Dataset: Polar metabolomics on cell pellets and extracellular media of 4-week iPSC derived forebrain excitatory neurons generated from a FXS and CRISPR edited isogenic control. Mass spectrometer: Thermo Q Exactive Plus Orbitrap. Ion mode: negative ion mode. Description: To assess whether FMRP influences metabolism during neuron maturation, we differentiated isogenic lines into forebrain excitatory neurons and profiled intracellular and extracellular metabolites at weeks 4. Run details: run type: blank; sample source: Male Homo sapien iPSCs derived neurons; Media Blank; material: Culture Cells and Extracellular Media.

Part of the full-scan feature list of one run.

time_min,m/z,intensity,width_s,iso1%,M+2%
9.49,238.073,1.7e5,4,-,-
9.49,163.070,1.7e5,27,-,-
9.49,171.031,1.7e5,14,-,-
9.49,207.052,1.7e5,27,-,-
9.49,229.073,1.7e5,24,-,-
9.49,227.094,1.6e5,23,-,-
9.49,284.127,1.6e5,5,-,-
9.49,209.068,1.5e5,23,-,-
9.49,223.083,1.5e5,4,-,-
9.49,228.053,1.4e5,4,-,-
9.49,240.100,1.4e5,16,-,-
9.49,280.096,1.3e5,36,-,-
9.49,235.074,1.3e5,7,-,-
9.52,115.003,2.4e5,29,-,-
9.54,117.020,8.3e5,36,-,-
9.54,114.019,6.9e5,44,-,-
9.54,134.046,4.4e5,54,-,-
9.54,97.003,3.6e5,44,-,-
9.54,79.029,3.3e5,57,-,-
9.54,126.030,2.8e5,54,-,-
9.54,84.019,2.8e5,21,-,-
9.54,73.016,2.1e5,41,-,-
9.54,189.089,1.7e5,16,-,-
9.56,173.083,1.0e6,54,-,-
9.56,213.089,7.7e5,37,-,-
9.56,96.055,6.5e5,54,-,-
9.56,193.026,6.3e5,9,-,-
9.56,110.043,5.5e5,46,-,-
9.56,110.024,5.3e5,54,-,-
9.56,191.093,5.1e5,53,-,-
9.56,211.073,4.8e5,53,-,-
9.56,215.094,3.1e5,54,-,-
9.56,257.116,2.9e5,20,-,-
9.56,158.054,2.7e5,54,-,-
9.56,201.089,2.5e5,39,-,-
9.56,215.068,2.1e5,29,-,-
9.56,153.066,2.0e5,62,-,-
9.56,217.084,1.9e5,39,-,-
9.56,268.096,1.8e5,25,-,-
9.56,381.085,1.8e5,10,-,-
